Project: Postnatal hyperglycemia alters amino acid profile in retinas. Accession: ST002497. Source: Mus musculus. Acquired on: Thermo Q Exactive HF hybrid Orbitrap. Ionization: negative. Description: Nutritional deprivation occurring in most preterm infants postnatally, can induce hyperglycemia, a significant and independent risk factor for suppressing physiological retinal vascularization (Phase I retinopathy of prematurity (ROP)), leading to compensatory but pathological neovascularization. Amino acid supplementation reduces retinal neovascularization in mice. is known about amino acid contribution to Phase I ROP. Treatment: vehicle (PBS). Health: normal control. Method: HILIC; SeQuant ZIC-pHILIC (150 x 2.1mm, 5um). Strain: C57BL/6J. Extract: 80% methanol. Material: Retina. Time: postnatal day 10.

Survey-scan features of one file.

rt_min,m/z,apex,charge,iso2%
11.93,162.0215,1.9e4,-,-
11.93,308.0618,1.5e4,-,-
11.93,267.0715,1.5e4,-,-
11.95,265.0672,8.7e4,-,-
11.95,136.0360,6.8e4,-,-
11.95,397.1134,3.6e4,-,-
11.95,292.0596,3.2e4,-,-
11.95,216.0117,3.0e4,-,-
11.95,308.0981,2.7e4,-,-
11.95,159.0214,2.5e4,-,-
11.95,177.0393,2.3e4,-,-
11.95,270.0776,2.1e4,-,-
11.95,139.0435,1.9e4,-,-
11.95,206.0117,1.5e4,-,-
11.95,309.0311,1.5e4,-,-
11.98,346.0550,1.0e5,-,-
11.98,324.0566,6.5e4,1,-
11.98,326.0254,4.4e4,-,-
11.98,194.0118,3.4e4,-,-
11.98,194.0037,3.0e4,-,-
11.98,98.9656,2.1e4,-,-
11.98,609.0880,1.9e4,-,-
11.98,296.0204,1.7e4,-,-
11.98,186.0396,1.7e4,-,-
11.98,119.0158,1.5e4,-,-
11.98,474.1459,1.5e4,-,-
11.98,358.1362,1.5e4,-,-
11.98,327.0621,1.4e4,-,-
11.98,440.1542,1.4e4,-,-
11.98,191.0549,1.2e4,-,-
12.00,309.0539,7.2e4,-,-
12.00,386.0619,6.7e4,-,-
12.00,305.9949,5.2e4,-,-
12.00,369.0673,4.6e4,-,-
12.00,192.9872,4.1e4,-,-
12.00,372.1142,4.1e4,-,-
12.00,347.0855,3.6e4,-,-
12.00,254.0147,3.3e4,-,-
12.00,581.0414,2.5e4,-,-
12.00,162.0219,2.2e4,-,-
12.00,429.1039,1.8e4,-,-
12.00,478.0896,1.7e4,-,-
12.00,131.9745,1.7e4,-,-
12.00,384.0308,1.6e4,-,-
12.00,294.9927,1.4e4,-,-
12.00,88.9868,1.3e4,-,-
12.00,408.0435,1.3e4,-,-
12.00,231.9547,1.1e4,-,-
12.02,77.0272,3.9e4,-,-
12.02,213.9905,2.4e4,-,-
12.02,504.0770,2.4e4,-,-
12.02,136.0319,2.1e4,-,-
12.02,212.9616,2.0e4,-,-
12.02,261.0722,1.5e4,-,-
12.02,291.0829,1.3e4,-,-
12.02,444.0671,1.2e4,-,-
12.05,363.0331,5.8e4,-,-
12.05,366.0382,4.7e4,-,-
12.05,362.0490,3.9e4,-,-
12.05,212.5065,3.1e4,-,-
12.05,326.9604,2.3e4,-,-
12.05,194.9048,2.2e4,-,-
12.05,290.9673,2.0e4,-,-
12.05,401.0250,2.0e4,-,-
12.05,119.0336,1.7e4,-,-
12.05,247.0928,1.7e4,-,-
12.05,344.9710,1.4e4,-,-
12.05,270.9311,1.1e4,-,-
12.07,236.0298,6.9e4,-,-
12.07,109.0395,6.0e4,-,-
12.07,145.0508,4.6e4,-,-
12.07,131.0352,3.2e4,-,-
12.07,182.0118,2.6e4,-,-
12.07,149.0454,1.8e4,-,-
12.07,306.9887,1.7e4,-,-
12.07,478.0477,1.6e4,-,-
12.07,159.0661,1.4e4,-,-
12.07,388.0134,1.3e4,-,-
12.07,663.0603,1.3e4,-,-
12.07,148.0504,1.3e4,-,-
12.09,362.0313,9.5e4,-,-
12.09,448.0036,4.1e4,-,-
12.09,170.9959,3.6e4,-,-
12.09,174.0160,3.3e4,-,-
12.09,503.9995,2.3e4,-,-
12.09,144.0266,2.3e4,-,-
12.09,555.0089,2.2e4,-,-
12.09,214.1036,2.1e4,-,-
12.09,199.0060,1.6e4,-,-
12.09,386.0520,1.5e4,-,-
12.09,461.0760,1.3e4,-,-
12.09,149.0308,1.3e4,-,-
12.09,116.0460,1.2e4,-,-
12.12,538.0843,7.0e4,1,-
12.12,381.0432,4.7e4,-,-
12.12,192.0127,3.4e4,-,-
12.12,382.0446,3.2e4,-,-
12.12,553.0476,3.1e4,-,-
12.12,146.0269,2.4e4,-,-
12.12,322.9214,2.4e4,-,-
12.12,366.0493,1.8e4,-,-
12.12,446.1176,1.4e4,-,-
12.14,259.0219,3.9e4,-,-
12.14,324.0255,3.0e4,-,-
12.14,280.0225,2.6e4,-,-
12.14,363.9827,2.5e4,-,-
12.14,385.0501,2.2e4,-,-
12.14,750.0580,1.7e4,-,-
12.14,560.0661,1.3e4,-,-
12.14,260.0227,1.3e4,-,-
12.16,211.0003,7.0e4,-,-
12.16,111.0187,6.3e4,-,-
12.16,518.0606,5.4e4,1,-
12.16,166.0135,4.1e4,-,-
12.16,496.9937,3.2e4,-,-
12.16,478.9830,3.0e4,-,-
12.16,598.1404,3.0e4,-,-
12.16,448.0427,2.6e4,-,-
12.16,307.1142,2.6e4,-,-
12.16,239.0766,2.4e4,-,-
12.16,499.0605,2.3e4,-,-
12.16,531.0504,2.1e4,-,-
12.16,707.0316,1.9e4,-,-
12.16,421.0053,1.6e4,-,-
12.16,563.1128,1.4e4,-,-
12.16,450.0529,1.1e4,-,-
12.19,533.0659,6.6e4,1,-
12.19,303.0348,5.1e4,2,-
12.19,162.0396,3.0e4,-,-
12.19,223.0451,2.4e4,-,-
12.19,91.0388,2.4e4,-,-
12.19,122.0235,2.2e4,-,-
12.19,429.0575,2.2e4,-,-
12.19,243.0979,1.5e4,-,-
12.19,123.0551,1.5e4,-,-
12.19,669.0461,1.4e4,-,-
12.19,597.0739,1.3e4,-,-
12.19,684.0516,1.2e4,-,-
12.21,122.0347,1.8e4,-,-
12.21,110.0347,1.5e4,-,-
12.21,120.0555,1.2e4,-,-
12.23,471.0653,3.9e4,1,-
12.23,493.0266,3.3e4,-,-
12.23,296.0859,2.6e4,-,-
12.23,366.9920,2.2e4,-,-
12.23,250.0926,1.5e4,-,-
12.23,192.0169,1.4e4,-,-
12.23,191.9962,1.2e4,-,-
12.25,80.9639,9.2e4,-,-
12.25,628.0563,8.0e4,1,-
12.25,203.0664,7.7e4,1,-
12.25,232.0097,3.0e4,-,-
12.25,196.0693,2.2e4,-,-
12.25,185.0557,1.5e4,-,-
12.25,360.0157,1.1e4,-,-
12.25,498.1241,1.1e4,-,-
12.30,117.0406,5.6e4,-,-
12.30,328.9803,2.8e4,-,-
12.30,361.0176,2.4e4,-,-
12.30,379.0280,1.7e4,-,-
12.30,172.0240,1.4e4,-,-
12.32,103.0388,7.0e4,-,-
12.32,251.0030,6.9e4,-,-
12.32,246.9675,2.1e4,-,-
12.32,278.0335,1.9e4,-,-
12.32,334.0775,1.7e4,-,-
12.32,339.0564,1.5e4,-,-
12.32,250.0066,1.4e4,-,-
12.32,650.0384,1.3e4,-,-
12.32,306.0659,1.2e4,-,-
12.34,258.0378,1.1e5,1,-
12.34,334.1252,7.6e4,1,-
12.34,198.9533,1.6e4,-,-
12.37,85.0283,8.2e4,-,-
12.37,146.9968,4.2e4,-,-
12.37,94.9624,3.3e4,-,-
12.37,320.9945,1.9e4,-,-
12.37,397.1295,1.8e4,-,-
12.39,278.0000,1.2e4,-,-
12.41,328.0580,1.7e4,-,-
12.41,148.0425,1.6e4,-,-
12.44,243.0269,2.5e4,-,-
12.44,341.1084,2.4e4,-,-
12.44,176.0430,1.3e4,-,-
12.44,234.9317,1.1e4,-,-
12.46,229.0822,6.9e4,1,-
12.46,188.9384,6.6e4,-,-
12.46,369.0213,5.4e4,1,-
12.46,147.0397,5.2e4,-,-
12.46,228.9311,4.8e4,-,-
12.46,171.0400,3.9e4,-,-
12.46,94.9963,3.4e4,-,-
12.46,174.9537,2.5e4,-,-
12.46,116.9273,2.4e4,-,-
12.46,391.0035,2.2e4,-,-
12.46,297.9720,1.9e4,-,-
12.46,533.1359,1.9e4,-,-
12.46,132.8666,1.9e4,-,-
12.46,222.9141,1.8e4,-,-
12.46,211.0335,1.7e4,-,-
12.46,208.9338,1.6e4,-,-
12.48,96.9761,9.9e4,-,-
12.48,162.9589,8.1e4,-,-
12.48,364.9844,7.1e4,-,-
12.48,235.9529,5.2e4,-,-
12.48,154.9461,5.0e4,-,-
12.48,156.9419,4.6e4,-,-
12.48,166.9563,4.4e4,-,-
12.48,253.0494,4.2e4,-,-
12.48,173.9564,4.2e4,-,-
12.48,194.9389,3.0e4,-,-
12.48,232.9240,2.9e4,-,-
12.48,94.9917,1.8e4,-,-
12.50,152.9793,7.3e4,-,-
12.50,122.9663,4.9e4,-,-
12.50,184.9669,4.4e4,-,-
12.50,192.9720,3.5e4,-,-
12.50,254.0148,2.8e4,-,-
12.50,134.9719,2.5e4,-,-
12.50,293.0122,2.2e4,-,-
12.50,191.0674,2.1e4,-,-
12.50,189.0506,2.0e4,-,-
12.50,442.9618,1.8e4,-,-
12.50,294.9031,1.5e4,-,-
12.50,262.9069,1.2e4,-,-
12.53,382.9951,6.1e4,1,-
12.53,213.0008,2.7e4,-,-
12.53,252.9936,1.5e4,-,-
12.53,190.0347,1.4e4,-,-
12.55,94.9628,3.3e4,-,-
12.55,190.9707,2.6e4,-,-
12.55,130.9973,1.9e4,-,-
12.55,140.9769,1.3e4,-,-
12.58,93.0177,3.6e4,-,-
12.58,316.0338,2.1e4,-,-
12.58,315.9810,1.6e4,-,-
12.58,203.8334,1.5e4,-,-
12.58,307.9500,1.3e4,-,-
12.58,116.9583,1.2e4,-,-
12.60,201.9853,1.1e5,-,-
12.60,107.9329,6.5e4,-,-
12.60,167.9961,4.7e4,-,-
12.60,267.9576,4.4e4,-,-
12.60,233.0771,4.3e4,1,-
12.60,94.9957,3.0e4,-,-
12.60,191.0657,2.5e4,-,-
12.60,83.0126,2.3e4,-,-
12.60,275.1245,2.3e4,-,-
12.60,260.0883,2.1e4,-,-
12.60,261.0157,1.5e4,-,-
12.60,392.0127,1.5e4,-,-
12.60,235.9611,1.4e4,-,-
12.60,279.9630,1.2e4,-,-
12.60,367.0512,1.2e4,-,-
12.62,346.9762,3.0e4,-,-
12.62,354.0203,2.1e4,-,-
12.62,239.9704,1.9e4,-,-
12.62,150.0297,1.7e4,-,-
12.62,372.0307,1.4e4,-,-
12.62,160.0239,1.3e4,-,-
12.62,402.9714,1.2e4,-,-
12.64,324.9943,4.1e4,-,-
12.64,208.0453,2.5e4,-,-
12.64,313.0035,1.7e4,-,-
12.64,135.0300,1.4e4,-,-
12.67,223.9933,7.6e4,-,-
12.67,466.0134,3.0e4,-,-
12.67,94.9624,2.9e4,-,-
12.67,180.0032,2.4e4,-,-
12.67,281.9521,2.0e4,-,-
12.67,161.0080,1.8e4,-,-
12.67,195.9683,1.6e4,-,-
12.67,585.0508,1.6e4,-,-
12.67,380.9896,1.5e4,-,-
12.67,128.9914,1.5e4,-,-
12.67,607.0331,1.3e4,-,-
12.67,313.9767,1.2e4,-,-
12.69,217.9882,1.0e5,-,-
12.69,444.0313,8.6e4,-,-
12.69,340.9970,4.9e4,-,-
12.69,422.0496,3.3e4,-,-
12.69,295.9658,2.3e4,-,-
12.69,350.0489,1.5e4,-,-
12.69,135.0439,1.5e4,-,-
12.69,173.0669,1.3e4,-,-
12.71,280.1032,5.6e4,1,-
12.71,93.0176,3.7e4,-,-
12.71,370.0304,3.5e4,-,-
12.71,141.0076,2.7e4,-,-
12.71,542.0088,2.3e4,-,-
12.71,422.9710,2.0e4,-,-
12.71,390.9810,1.8e4,-,-
12.71,421.1225,1.5e4,-,-
12.71,563.9902,1.4e4,-,-
12.74,400.9892,6.3e4,-,-
12.74,96.9589,2.9e4,-,-
12.74,391.0322,2.6e4,-,-
12.74,315.9654,1.5e4,-,-
12.74,661.0461,1.3e4,-,-
12.76,297.9548,7.1e4,-,-
12.76,379.0074,5.0e4,-,-
12.76,409.0425,2.8e4,-,-
12.76,427.0530,2.3e4,-,-
12.76,219.0614,2.0e4,-,-
12.76,378.0802,1.4e4,-,-
12.76,520.0263,1.4e4,-,-
12.78,80.9639,8.7e4,-,-
12.78,421.0383,5.3e4,-,-
12.78,96.9860,4.7e4,-,-
12.78,463.0633,4.1e4,-,-
12.78,439.0487,3.8e4,-,-
12.78,219.9773,3.6e4,-,-
12.78,498.9663,2.6e4,-,-
12.78,476.9844,2.1e4,-,-
12.78,618.0031,1.7e4,-,-
12.78,136.0319,1.6e4,-,-
12.78,222.8802,1.4e4,-,-
12.78,344.0259,1.3e4,-,-
12.81,335.9651,1.0e5,-,-
12.81,139.9806,1.0e5,-,-
12.81,357.9471,8.8e4,-,-
12.81,261.0280,6.4e4,-,-
12.81,140.0396,5.4e4,-,-
12.81,298.0232,4.0e4,-,-
12.81,366.9734,3.0e4,-,-
12.81,384.9841,2.9e4,-,-
12.81,330.9524,2.9e4,-,-
12.81,596.9434,2.3e4,-,-
12.81,193.0343,2.0e4,-,-
12.81,379.9291,1.6e4,-,-
12.81,715.9804,1.6e4,-,-
12.81,386.9553,1.1e4,-,-
12.83,78.9702,3.0e4,-,-
12.83,574.9618,2.0e4,-,-
12.83,91.0388,1.7e4,-,-
12.83,694.9207,1.7e4,-,-
12.86,386.9733,3.3e4,-,-
12.86,553.9011,2.7e4,-,-
12.86,424.9651,2.3e4,-,-
12.86,672.9390,2.1e4,-,-
12.86,288.9869,1.8e4,-,-
12.86,457.8878,1.6e4,-,-
12.86,404.9835,1.5e4,-,-
12.86,97.0200,1.3e4,-,-
12.86,245.0061,1.2e4,-,-
12.88,194.9956,6.3e4,-,-
12.88,455.9240,4.6e4,-,-
12.88,433.9418,4.6e4,-,-
12.88,531.9191,4.5e4,-,-
12.88,377.9212,2.3e4,-,-
12.88,555.8645,2.1e4,-,-
12.88,517.9978,1.9e4,-,-
12.88,96.9166,1.6e4,-,-
12.88,770.9154,1.3e4,-,-
12.88,477.9060,1.3e4,-,-
12.88,404.0531,1.3e4,-,-
12.88,96.9336,1.3e4,-,-
12.88,185.9011,1.2e4,-,-
12.88,167.0008,1.2e4,-,-
12.88,653.8418,1.2e4,-,-
12.90,294.9270,3.4e4,-,-
12.90,651.8786,2.0e4,-,-
12.90,629.8962,1.8e4,-,-
12.90,91.0050,1.7e4,-,-
12.90,178.9390,1.6e4,-,-
12.90,673.8603,1.1e4,-,-
12.93,352.8897,7.5e4,-,-
12.93,163.0236,3.6e4,-,-
12.93,78.9450,3.6e4,-,-
12.93,454.9760,2.0e4,-,-
12.93,256.9095,1.6e4,-,-
12.93,474.8122,1.6e4,-,-
12.93,308.0570,1.3e4,-,-
12.95,93.0177,3.7e4,-,-
12.95,158.9242,2.9e4,-,-
12.95,196.9278,1.7e4,-,-
12.95,359.0144,1.3e4,-,-
12.97,610.7994,3.5e4,-,-
12.97,255.9123,3.1e4,-,-
12.97,118.9170,1.9e4,-,-
12.97,727.8734,1.3e4,-,-
12.97,586.8539,1.3e4,-,-
12.99,435.1184,8.7e4,1,-
12.99,414.8454,6.9e4,-,-
12.99,510.8589,6.1e4,-,-
12.99,488.8768,4.8e4,-,-
12.99,78.9706,2.9e4,-,-
12.99,632.7812,2.2e4,-,-
12.99,261.0374,1.8e4,-,-
12.99,221.9461,1.7e4,-,-
12.99,328.9676,1.7e4,-,-
12.99,364.9436,1.4e4,-,-
12.99,575.8832,1.3e4,-,-
13.02,118.9503,7.5e4,-,-
13.02,238.9762,5.7e4,-,-
13.02,432.8558,5.1e4,-,-
13.02,180.9508,4.7e4,-,-
13.02,194.8975,2.0e4,-,-
13.02,608.8359,2.0e4,-,-
13.02,115.0245,1.7e4,-,-
